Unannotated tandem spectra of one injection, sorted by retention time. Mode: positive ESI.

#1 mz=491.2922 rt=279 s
<peaks>
107.089 (3)
120.087 (3)
137.099 (3)
147.120 (3)
157.105 (3)
159.120 (4)
209.137 (3)
241.161 (3)
258.190 (5)
287.165 (4)
351.191 (5)
367.131 (17)
368.139 (8)
369.197 (4)
412.283 (3)
419.262 (100)
420.268 (23)
421.271 (7)
</peaks>

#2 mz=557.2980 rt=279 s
<peaks>
116.075 (9)
126.025 (6)
137.063 (6)
144.106 (8)
148.008 (29)
192.106 (100)
193.109 (5)
229.158 (6)
305.188 (35)
333.185 (17)
373.202 (7)
396.188 (5)
432.274 (10)
433.276 (4)
498.214 (8)
536.238 (6)
554.247 (37)
555.252 (20)
</peaks>

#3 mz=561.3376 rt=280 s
<peaks>
116.074 (6)
132.084 (3)
148.007 (3)
177.060 (3)
192.106 (100)
193.108 (14)
229.157 (7)
305.189 (37)
306.191 (9)
333.183 (16)
334.188 (5)
446.272 (3)
516.196 (2)
558.292 (4)
559.295 (2)
</peaks>

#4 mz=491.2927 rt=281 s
<peaks>
137.063 (22)
215.073 (16)
241.161 (13)
245.156 (35)
258.189 (39)
287.167 (50)
304.194 (20)
321.116 (13)
330.203 (15)
349.161 (12)
354.253 (14)
367.131 (26)
371.254 (16)
372.265 (29)
412.286 (15)
419.265 (100)
420.268 (29)
430.297 (16)
</peaks>

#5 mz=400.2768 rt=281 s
<peaks>
85.033 (42)
93.073 (6)
119.090 (16)
123.084 (12)
131.053 (8)
133.105 (9)
137.099 (11)
144.105 (12)
159.122 (6)
175.152 (24)
185.136 (23)
193.163 (7)
203.146 (41)
204.149 (7)
221.158 (48)
222.161 (8)
331.208 (11)
400.271 (100)
</peaks>

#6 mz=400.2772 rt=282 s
<peaks>
85.033 (69)
95.090 (11)
105.075 (8)
119.089 (17)
123.084 (9)
133.105 (9)
137.100 (20)
143.088 (7)
144.107 (20)
161.136 (9)
175.152 (30)
185.136 (23)
193.164 (11)
203.147 (32)
221.158 (51)
222.163 (8)
331.211 (15)
400.273 (100)
</peaks>

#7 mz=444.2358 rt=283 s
<peaks>
86.102 (9)
121.107 (8)
135.120 (8)
137.064 (100)
138.067 (11)
145.105 (9)
147.120 (9)
176.051 (15)
179.072 (8)
243.213 (15)
250.146 (32)
251.149 (9)
267.172 (23)
319.060 (21)
323.093 (15)
351.089 (64)
352.091 (15)
375.233 (8)
</peaks>

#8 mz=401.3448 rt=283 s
<peaks>
72.086 (21)
85.033 (16)
95.090 (15)
107.089 (11)
109.105 (12)
133.105 (10)
242.177 (12)
259.204 (14)
267.235 (17)
331.211 (11)
348.292 (39)
349.297 (11)
365.316 (27)
366.302 (100)
367.308 (29)
383.330 (78)
384.316 (41)
401.340 (96)
</peaks>

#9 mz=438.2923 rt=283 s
<peaks>
85.033 (32)
98.101 (5)
121.106 (6)
123.048 (66)
130.070 (5)
137.064 (10)
144.106 (10)
149.065 (5)
163.077 (10)
177.059 (5)
179.037 (32)
235.102 (7)
249.188 (17)
277.183 (69)
278.185 (12)
351.086 (5)
379.217 (17)
438.287 (100)
</peaks>

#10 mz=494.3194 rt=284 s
<peaks>
134.064 (16)
136.080 (13)
161.064 (13)
165.059 (11)
174.096 (11)
186.153 (30)
245.157 (20)
258.188 (24)
287.167 (36)
304.196 (12)
312.199 (100)
313.189 (33)
314.185 (11)
330.209 (51)
331.209 (14)
376.213 (17)
377.216 (11)
412.288 (17)
</peaks>

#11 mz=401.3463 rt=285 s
<peaks>
72.085 (31)
81.076 (14)
95.090 (18)
107.089 (13)
109.105 (21)
133.106 (16)
228.164 (19)
242.179 (19)
245.188 (15)
267.235 (14)
348.291 (36)
349.294 (12)
365.319 (30)
366.303 (100)
367.309 (30)
381.314 (21)
383.328 (70)
384.315 (34)
</peaks>

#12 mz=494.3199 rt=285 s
<peaks>
136.080 (17)
151.115 (13)
161.064 (13)
186.155 (13)
245.156 (25)
258.188 (27)
287.166 (45)
304.194 (14)
312.198 (100)
313.186 (39)
314.185 (15)
330.208 (48)
331.082 (18)
331.210 (20)
341.176 (12)
376.215 (30)
412.288 (16)
491.283 (12)
</peaks>

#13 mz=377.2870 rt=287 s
<peaks>
93.075 (30)
107.089 (32)
121.106 (32)
147.084 (41)
151.079 (27)
161.100 (26)
173.100 (31)
175.079 (26)
187.115 (35)
201.093 (36)
215.111 (26)
216.105 (34)
225.167 (26)
243.179 (33)
253.162 (33)
271.172 (33)
342.246 (80)
359.272 (100)
</peaks>

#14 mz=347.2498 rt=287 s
<peaks>
81.075 (14)
93.074 (11)
95.090 (21)
107.090 (13)
109.105 (22)
119.090 (11)
121.105 (24)
133.105 (18)
135.120 (15)
145.105 (13)
147.121 (16)
149.101 (13)
159.121 (13)
247.210 (13)
257.193 (14)
265.219 (20)
275.204 (48)
293.215 (100)
</peaks>

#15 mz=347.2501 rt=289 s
<peaks>
81.076 (20)
93.075 (18)
95.091 (26)
107.089 (18)
109.105 (25)
121.105 (25)
131.090 (16)
133.104 (17)
135.120 (17)
145.105 (19)
147.122 (20)
163.116 (17)
173.133 (16)
177.132 (14)
247.210 (14)
265.219 (20)
275.204 (40)
293.214 (100)
</peaks>

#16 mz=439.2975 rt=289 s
<peaks>
85.033 (36)
103.079 (26)
123.048 (64)
124.051 (7)
131.075 (100)
132.079 (10)
137.064 (15)
144.107 (8)
163.079 (8)
177.096 (5)
231.116 (14)
249.187 (15)
277.184 (48)
278.186 (9)
379.218 (11)
419.247 (6)
437.254 (7)
439.292 (17)
</peaks>

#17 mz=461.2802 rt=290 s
<peaks>
389.253 (100)
390.256 (24)
391.258 (4)
461.273 (100)
</peaks>

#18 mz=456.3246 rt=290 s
<peaks>
85.070 (3)
103.080 (18)
110.074 (3)
117.095 (4)
131.074 (100)
132.078 (10)
156.080 (3)
189.114 (3)
389.252 (68)
454.326 (6)
</peaks>

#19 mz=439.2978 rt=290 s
<peaks>
85.033 (6)
85.070 (3)
103.080 (25)
117.095 (4)
120.085 (4)
123.048 (12)
131.074 (100)
132.078 (8)
137.063 (21)
144.049 (4)
177.059 (3)
231.116 (8)
249.188 (4)
277.181 (8)
308.070 (5)
351.092 (3)
382.318 (4)
419.245 (4)
</peaks>

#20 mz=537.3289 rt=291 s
<peaks>
85.034 (32)
86.101 (14)
109.105 (14)
116.074 (14)
126.025 (34)
132.104 (17)
138.095 (29)
144.106 (21)
251.177 (34)
263.140 (15)
279.172 (32)
283.169 (19)
287.224 (24)
325.237 (15)
341.247 (14)
412.308 (100)
413.314 (31)
535.307 (26)
</peaks>

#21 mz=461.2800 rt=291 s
<peaks>
389.252 (100)
390.256 (23)
391.259 (3)
461.273 (90)
</peaks>

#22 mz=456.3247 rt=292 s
<peaks>
59.055 (2)
103.079 (22)
117.097 (5)
131.074 (100)
132.077 (9)
175.135 (3)
189.115 (5)
333.176 (3)
351.186 (5)
369.195 (3)
389.252 (73)
</peaks>

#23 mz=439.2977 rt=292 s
<peaks>
85.034 (6)
103.080 (27)
117.096 (8)
123.049 (7)
131.074 (100)
132.077 (6)
137.063 (98)
151.080 (6)
161.064 (6)
175.044 (6)
177.058 (6)
247.123 (5)
250.149 (6)
267.172 (5)
308.070 (40)
309.075 (7)
351.088 (25)
422.163 (9)
</peaks>

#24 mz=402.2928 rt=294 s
<peaks>
85.033 (55)
95.089 (15)
109.106 (16)
121.106 (18)
131.089 (17)
135.119 (14)
144.106 (19)
149.135 (14)
159.119 (16)
171.123 (16)
177.169 (21)
195.179 (23)
259.195 (49)
297.206 (29)
348.290 (23)
366.304 (21)
383.329 (19)
402.288 (100)
</peaks>

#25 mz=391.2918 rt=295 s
<peaks>
105.074 (33)
107.090 (40)
119.089 (40)
133.105 (47)
145.105 (33)
147.120 (75)
159.121 (38)
161.136 (58)
171.120 (20)
207.141 (34)
211.151 (21)
213.167 (35)
232.173 (24)
247.172 (32)
261.188 (43)
355.266 (100)
356.270 (21)
373.274 (28)
</peaks>

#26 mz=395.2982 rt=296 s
<peaks>
147.084 (58)
151.079 (45)
157.104 (23)
161.100 (37)
163.079 (54)
175.079 (53)
175.115 (40)
189.095 (27)
203.110 (32)
227.182 (31)
245.192 (65)
255.177 (33)
273.188 (53)
330.244 (92)
331.248 (24)
359.272 (83)
360.259 (50)
377.282 (100)
</peaks>

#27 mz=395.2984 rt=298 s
<peaks>
81.075 (26)
147.084 (64)
151.079 (50)
157.105 (24)
161.100 (31)
163.079 (52)
171.120 (23)
175.079 (47)
175.115 (39)
203.110 (27)
227.182 (23)
245.192 (60)
255.176 (30)
273.187 (57)
330.245 (91)
359.271 (94)
360.257 (49)
377.281 (100)
</peaks>

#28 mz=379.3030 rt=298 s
<peaks>
72.086 (59)
81.075 (18)
95.090 (41)
109.104 (27)
113.064 (22)
133.106 (24)
147.084 (21)
149.137 (20)
151.152 (22)
194.122 (24)
227.182 (23)
245.193 (30)
263.203 (24)
344.261 (98)
345.263 (24)
361.286 (61)
362.270 (100)
363.273 (21)
</peaks>

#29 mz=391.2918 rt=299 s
<peaks>
105.073 (17)
107.089 (22)
119.089 (19)
121.105 (17)
133.105 (33)
145.105 (21)
147.120 (37)
159.121 (50)
161.135 (24)
177.131 (18)
199.150 (22)
213.166 (19)
273.187 (17)
330.247 (18)
355.265 (100)
356.266 (20)
359.273 (17)
377.283 (24)
</peaks>

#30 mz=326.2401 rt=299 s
<peaks>
79.060 (14)
81.075 (12)
86.101 (100)
91.059 (21)
93.074 (36)
105.074 (17)
107.089 (34)
117.074 (12)
131.090 (22)
132.105 (64)
133.105 (82)
135.085 (12)
135.121 (43)
149.136 (36)
151.115 (19)
159.120 (37)
177.131 (28)
324.235 (69)
</peaks>

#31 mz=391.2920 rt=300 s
<peaks>
107.090 (11)
109.105 (11)
119.090 (13)
133.105 (18)
135.121 (22)
145.105 (16)
147.120 (28)
149.137 (14)
159.121 (53)
161.137 (32)
173.136 (21)
177.131 (11)
195.141 (13)
199.151 (16)
213.167 (16)
337.255 (15)
355.265 (100)
356.269 (26)
</peaks>

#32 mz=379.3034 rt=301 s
<peaks>
123.121 (14)
147.084 (40)
151.079 (25)
161.100 (20)
163.079 (36)
175.079 (30)
175.115 (23)
185.100 (14)
203.110 (17)
227.183 (17)
245.193 (38)
255.177 (23)
273.188 (42)
290.214 (17)
344.261 (100)
345.264 (21)
361.287 (99)
362.291 (19)
</peaks>

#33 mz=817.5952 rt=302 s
<peaks>
159.121 (5)
161.136 (3)
313.219 (3)
319.245 (2)
337.255 (11)
338.259 (3)
343.265 (2)
355.266 (100)
356.269 (28)
357.272 (4)
373.276 (66)
374.280 (19)
375.283 (2)
391.287 (3)
</peaks>

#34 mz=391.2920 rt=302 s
<peaks>
105.074 (14)
107.090 (16)
119.090 (16)
121.105 (14)
133.105 (25)
135.121 (26)
145.105 (22)
147.121 (33)
149.136 (16)
159.121 (56)
161.136 (36)
173.136 (24)
195.141 (15)
199.151 (18)
213.167 (19)
337.255 (29)
355.266 (100)
356.269 (25)
</peaks>

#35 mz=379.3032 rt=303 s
<peaks>
135.084 (16)
147.085 (46)
151.079 (29)
157.105 (16)
161.100 (22)
163.079 (41)
175.079 (37)
175.115 (25)
185.100 (16)
203.110 (19)
227.183 (19)
245.193 (38)
255.177 (20)
273.188 (41)
344.261 (100)
345.264 (21)
361.288 (96)
362.290 (19)
</peaks>

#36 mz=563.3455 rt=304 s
<peaks>
85.033 (9)
121.106 (6)
126.026 (21)
135.121 (4)
144.106 (9)
147.120 (3)
259.209 (3)
277.218 (19)
278.222 (4)
361.240 (3)
379.250 (5)
384.222 (6)
402.233 (5)
437.339 (9)
438.323 (59)
439.328 (18)
440.329 (3)
563.337 (100)
</peaks>

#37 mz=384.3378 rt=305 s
<peaks>
72.086 (13)
81.075 (4)
93.075 (5)
95.090 (7)
107.090 (3)
109.105 (4)
119.090 (4)
121.106 (4)
133.105 (4)
135.121 (4)
147.120 (5)
161.137 (3)
231.213 (3)
330.281 (8)
348.292 (100)
349.296 (30)
365.318 (46)
366.322 (16)
</peaks>

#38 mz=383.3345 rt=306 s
<peaks>
72.086 (16)
79.059 (4)
81.075 (5)
93.074 (5)
95.089 (8)
107.090 (4)
119.089 (4)
121.105 (5)
133.104 (5)
135.121 (4)
147.120 (5)
149.136 (4)
231.213 (5)
330.280 (7)
348.292 (100)
349.295 (20)
365.318 (51)
366.322 (9)
</peaks>

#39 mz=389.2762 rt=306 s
<peaks>
133.105 (36)
135.121 (26)
143.089 (26)
145.105 (33)
147.120 (33)
157.106 (28)
159.120 (55)
161.136 (36)
173.136 (28)
197.135 (28)
199.151 (31)
209.135 (25)
245.156 (28)
317.228 (29)
335.239 (75)
353.249 (100)
354.253 (25)
355.264 (81)
</peaks>

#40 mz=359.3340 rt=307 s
<peaks>
72.086 (9)
81.075 (3)
95.090 (9)
98.065 (2)
109.105 (6)
200.109 (2)
282.246 (2)
306.282 (8)
324.292 (100)
325.296 (19)
341.319 (43)
342.316 (9)
</peaks>

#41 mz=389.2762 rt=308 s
<peaks>
105.075 (34)
119.090 (48)
121.105 (32)
133.105 (64)
135.120 (44)
145.105 (43)
147.121 (49)
157.105 (30)
159.121 (87)
161.136 (39)
177.131 (30)
185.136 (30)
199.152 (44)
225.168 (29)
335.235 (45)
353.248 (100)
355.266 (100)
371.259 (51)
</peaks>

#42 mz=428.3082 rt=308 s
<peaks>
85.033 (33)
107.089 (7)
119.089 (6)
121.105 (15)
133.105 (10)
135.120 (7)
137.100 (9)
144.105 (13)
145.106 (6)
147.120 (8)
149.099 (6)
213.167 (8)
231.178 (7)
249.188 (36)
250.191 (5)
333.206 (7)
351.218 (8)
428.302 (100)
</peaks>

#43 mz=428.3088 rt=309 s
<peaks>
85.033 (46)
95.090 (9)
107.090 (7)
119.090 (10)
121.105 (19)
133.105 (11)
135.121 (9)
137.101 (8)
144.106 (16)
147.121 (15)
159.121 (6)
203.181 (8)
213.167 (13)
231.177 (9)
249.188 (36)
333.210 (6)
351.219 (11)
428.303 (100)
</peaks>

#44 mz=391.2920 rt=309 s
<peaks>
105.074 (17)
107.090 (11)
131.089 (13)
133.105 (25)
135.121 (14)
145.105 (18)
147.121 (20)
159.121 (68)
161.137 (21)
173.136 (16)
185.136 (11)
195.142 (11)
199.151 (16)
213.167 (15)
337.255 (19)
355.266 (100)
356.270 (22)
373.276 (21)
</peaks>

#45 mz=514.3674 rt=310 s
<peaks>
103.080 (18)
117.095 (7)
131.074 (100)
132.078 (9)
175.136 (3)
189.115 (6)
247.157 (2)
259.183 (8)
260.188 (2)
287.176 (3)
447.295 (41)
512.277 (2)
</peaks>

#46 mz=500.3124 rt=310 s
<peaks>
95.091 (6)
103.080 (22)
117.096 (8)
126.025 (9)
131.074 (100)
132.078 (8)
135.122 (7)
145.107 (5)
147.121 (5)
161.136 (7)
208.067 (6)
215.184 (6)
229.163 (5)
321.260 (7)
339.270 (16)
340.274 (5)
464.283 (36)
465.289 (12)
</peaks>

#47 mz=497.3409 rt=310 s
<peaks>
103.080 (24)
104.083 (3)
117.097 (5)
121.106 (4)
126.026 (7)
131.074 (100)
132.077 (9)
175.136 (3)
189.116 (4)
208.067 (3)
229.165 (4)
321.257 (3)
339.271 (5)
447.243 (6)
456.784 (5)
464.286 (16)
465.256 (4)
466.313 (6)
</peaks>

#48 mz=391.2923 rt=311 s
<peaks>
105.074 (15)
107.090 (12)
121.105 (12)
131.089 (13)
133.105 (28)
135.121 (17)
145.105 (20)
147.120 (22)
159.121 (62)
161.137 (18)
173.136 (18)
195.142 (11)
199.152 (17)
213.166 (15)
337.255 (28)
355.265 (100)
356.270 (26)
373.276 (18)
</peaks>

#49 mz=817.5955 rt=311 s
<peaks>
159.121 (6)
161.136 (2)
319.245 (3)
337.255 (15)
338.259 (4)
343.266 (2)
355.265 (100)
356.269 (27)
357.272 (3)
373.276 (79)
374.279 (23)
375.283 (3)
391.286 (30)
392.290 (9)
</peaks>

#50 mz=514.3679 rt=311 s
<peaks>
103.080 (18)
112.116 (9)
116.075 (3)
117.095 (5)
131.074 (100)
132.077 (10)
146.100 (8)
175.136 (4)
189.116 (6)
229.157 (3)
259.183 (34)
260.186 (4)
287.178 (14)
447.295 (46)
</peaks>

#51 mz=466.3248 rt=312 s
<peaks>
85.033 (19)
121.106 (7)
123.048 (29)
147.119 (7)
159.121 (12)
161.137 (10)
277.219 (11)
305.213 (33)
306.217 (7)
355.266 (31)
356.266 (8)
407.249 (7)
429.233 (27)
437.275 (7)
446.281 (19)
447.242 (100)
448.246 (17)
466.320 (46)
</peaks>

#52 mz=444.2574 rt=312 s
<peaks>
94.070 (4)
120.085 (3)
122.064 (21)
124.079 (4)
138.095 (100)
139.098 (11)
140.111 (12)
166.091 (2)
179.158 (2)
207.153 (17)
233.166 (2)
235.147 (7)
251.178 (43)
252.182 (7)
279.172 (6)
400.227 (3)
444.251 (16)
</peaks>

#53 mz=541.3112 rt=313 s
<peaks>
116.074 (15)
120.085 (13)
122.064 (6)
138.095 (51)
139.098 (5)
140.110 (8)
207.153 (13)
235.147 (12)
251.178 (100)
252.182 (16)
263.142 (20)
279.173 (50)
280.177 (10)
382.214 (5)
398.246 (4)
426.241 (20)
427.243 (6)
541.304 (16)
</peaks>

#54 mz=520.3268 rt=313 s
<peaks>
447.294 (100)
448.297 (19)
449.301 (4)
</peaks>

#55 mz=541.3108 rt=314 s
<peaks>
116.075 (19)
120.085 (13)
122.065 (7)
131.075 (12)
138.095 (63)
140.111 (11)
207.154 (18)
233.169 (5)
235.148 (12)
251.178 (100)
252.182 (19)
263.142 (26)
279.174 (52)
280.176 (9)
426.242 (20)
427.247 (6)
466.315 (6)
541.305 (20)
</peaks>

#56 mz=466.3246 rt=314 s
<peaks>
85.033 (30)
95.090 (3)
123.048 (56)
124.052 (4)
137.064 (4)
144.106 (9)
159.121 (3)
163.080 (5)
277.219 (14)
278.221 (3)
305.214 (68)
306.217 (16)
323.226 (2)
343.229 (3)
407.244 (15)
408.250 (4)
447.244 (3)
466.318 (100)
</peaks>

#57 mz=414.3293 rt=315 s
<peaks>
85.033 (50)
91.064 (6)
97.106 (5)
107.088 (8)
109.104 (8)
119.089 (6)
121.105 (13)
133.105 (6)
135.118 (9)
144.104 (12)
145.106 (11)
147.122 (8)
161.137 (5)
199.151 (7)
213.165 (5)
235.207 (5)
395.331 (9)
414.323 (100)
</peaks>

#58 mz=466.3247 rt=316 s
<peaks>
85.033 (43)
95.091 (3)
123.048 (77)
124.053 (6)
137.064 (5)
144.106 (12)
145.107 (3)
149.063 (3)
163.078 (5)
165.097 (2)
277.219 (18)
278.221 (3)
305.214 (72)
306.218 (18)
323.224 (3)
407.246 (13)
408.251 (5)
466.319 (100)
</peaks>

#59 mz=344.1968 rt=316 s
<peaks>
81.076 (10)
95.054 (7)
95.090 (9)
107.093 (5)
109.105 (9)
121.105 (9)
133.106 (8)
139.025 (14)
149.135 (11)
155.146 (12)
187.039 (6)
189.169 (6)
222.189 (34)
223.172 (9)
239.150 (100)
240.153 (20)
258.155 (8)
344.194 (7)
</peaks>

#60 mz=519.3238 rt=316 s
<peaks>
109.106 (2)
130.090 (1)
131.078 (1)
132.107 (2)
151.080 (2)
188.075 (3)
196.137 (3)
199.152 (2)
335.193 (2)
353.202 (2)
388.262 (2)
445.276 (16)
446.284 (3)
447.296 (64)
448.300 (17)
449.298 (3)
517.299 (23)
519.316 (100)
</peaks>

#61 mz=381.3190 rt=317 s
<peaks>
135.085 (18)
147.084 (11)
149.100 (15)
151.079 (66)
163.079 (52)
164.081 (10)
165.095 (14)
175.115 (17)
177.093 (11)
187.115 (10)
247.210 (16)
257.194 (22)
275.204 (45)
292.230 (32)
346.276 (100)
347.280 (23)
363.303 (100)
364.305 (21)
</peaks>

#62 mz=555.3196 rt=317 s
<peaks>
85.033 (44)
105.074 (36)
119.090 (45)
122.031 (31)
130.054 (100)
130.090 (33)
133.106 (29)
144.106 (52)
147.122 (18)
160.046 (20)
162.026 (16)
164.040 (30)
183.069 (22)
189.167 (79)
243.149 (21)
333.208 (67)
394.295 (21)
426.268 (18)
</peaks>

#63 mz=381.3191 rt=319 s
<peaks>
123.085 (10)
135.085 (15)
147.084 (12)
149.100 (14)
151.079 (65)
163.079 (54)
164.079 (10)
165.094 (14)
175.115 (15)
229.199 (10)
247.208 (19)
257.193 (14)
275.203 (41)
292.230 (36)
346.275 (100)
347.279 (24)
363.302 (100)
364.305 (21)
</peaks>

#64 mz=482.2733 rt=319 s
<peaks>
86.100 (18)
132.085 (9)
158.100 (32)
160.078 (15)
160.116 (10)
169.137 (20)
176.110 (100)
177.114 (14)
188.146 (38)
245.167 (25)
279.173 (15)
289.194 (91)
290.196 (26)
317.184 (27)
335.191 (63)
336.193 (12)
353.202 (46)
354.204 (9)
</peaks>

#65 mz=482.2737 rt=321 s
<peaks>
120.084 (7)
128.074 (6)
158.100 (12)
169.137 (8)
169.174 (7)
176.110 (46)
177.111 (7)
188.147 (15)
241.156 (24)
245.167 (10)
279.172 (7)
289.193 (40)
290.196 (7)
317.183 (19)
335.192 (100)
336.195 (14)
353.202 (66)
354.205 (14)
</peaks>

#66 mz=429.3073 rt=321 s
<peaks>
85.033 (100)
95.089 (10)
109.105 (11)
135.120 (16)
139.114 (9)
144.106 (25)
147.120 (9)
149.137 (13)
205.198 (24)
223.208 (28)
251.204 (14)
269.213 (12)
287.224 (78)
288.229 (12)
325.240 (50)
326.244 (11)
353.234 (21)
371.246 (11)
</peaks>

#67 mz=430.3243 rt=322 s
<peaks>
85.034 (57)
95.090 (5)
109.106 (5)
121.106 (5)
125.101 (4)
135.121 (6)
144.106 (13)
149.136 (5)
205.199 (8)
223.210 (10)
251.204 (5)
269.214 (5)
287.225 (31)
288.228 (7)
325.241 (18)
353.235 (7)
356.271 (4)
430.319 (100)
</peaks>

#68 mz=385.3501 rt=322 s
<peaks>
72.086 (7)
81.076 (4)
93.074 (4)
95.091 (6)
107.090 (6)
121.106 (6)
133.106 (4)
135.123 (6)
145.107 (4)
149.135 (5)
159.120 (4)
304.309 (3)
332.297 (7)
350.308 (100)
351.313 (25)
367.336 (52)
368.339 (13)
385.345 (8)
</peaks>

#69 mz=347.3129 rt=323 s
<peaks>
72.085 (5)
81.076 (4)
95.090 (5)
105.075 (7)
119.089 (5)
131.090 (5)
145.104 (4)
157.104 (6)
240.036 (5)
241.046 (80)
242.049 (13)
258.006 (56)
259.014 (6)
299.034 (100)
300.038 (18)
301.034 (7)
330.282 (24)
345.037 (34)
</peaks>

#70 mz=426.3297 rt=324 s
<peaks>
107.090 (5)
133.106 (5)
145.104 (5)
147.121 (9)
159.121 (8)
161.137 (8)
199.151 (6)
207.142 (5)
213.168 (7)
231.179 (5)
245.156 (7)
247.173 (11)
261.189 (7)
337.254 (6)
355.266 (100)
356.269 (25)
373.276 (28)
374.279 (7)
</peaks>

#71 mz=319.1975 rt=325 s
<peaks>
107.089 (12)
109.107 (9)
121.106 (10)
131.091 (7)
133.103 (8)
137.101 (11)
149.100 (17)
151.080 (9)
165.095 (100)
171.119 (12)
177.096 (14)
189.094 (13)
191.110 (15)
199.153 (9)
203.109 (41)
205.126 (10)
209.136 (7)
299.240 (8)
</peaks>

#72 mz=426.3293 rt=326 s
<peaks>
133.105 (3)
145.105 (5)
147.121 (5)
159.120 (6)
161.135 (4)
199.152 (4)
213.167 (10)
227.180 (3)
245.158 (6)
247.172 (5)
254.205 (4)
261.189 (4)
337.254 (5)
355.266 (100)
356.268 (26)
357.270 (3)
373.276 (14)
374.281 (4)
</peaks>

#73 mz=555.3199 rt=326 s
<peaks>
85.034 (17)
116.075 (6)
122.032 (9)
130.054 (5)
130.090 (9)
131.075 (26)
133.106 (8)
144.105 (14)
147.120 (5)
164.041 (7)
183.071 (5)
203.186 (7)
269.226 (13)
274.115 (12)
333.208 (21)
426.272 (7)
455.318 (6)
555.312 (100)
</peaks>

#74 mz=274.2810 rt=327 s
<peaks>
70.071 (27)
88.081 (70)
91.058 (21)
95.090 (19)
102.095 (16)
105.074 (18)
106.090 (61)
121.107 (11)
145.107 (26)
147.121 (11)
159.031 (33)
186.042 (11)
203.111 (14)
214.034 (39)
215.033 (11)
230.252 (17)
256.266 (100)
257.267 (18)
</peaks>

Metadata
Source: Mus musculus
MS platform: impact
Method: LC-MS C18 positive ESI, maXis Impact
Material: feces
Latitude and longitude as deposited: 32.84 N, 117.26 W
Health: healthy
Treatment: uninfected control
Extract: 50% methanol
Time: day 10 post-infection
Infection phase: post
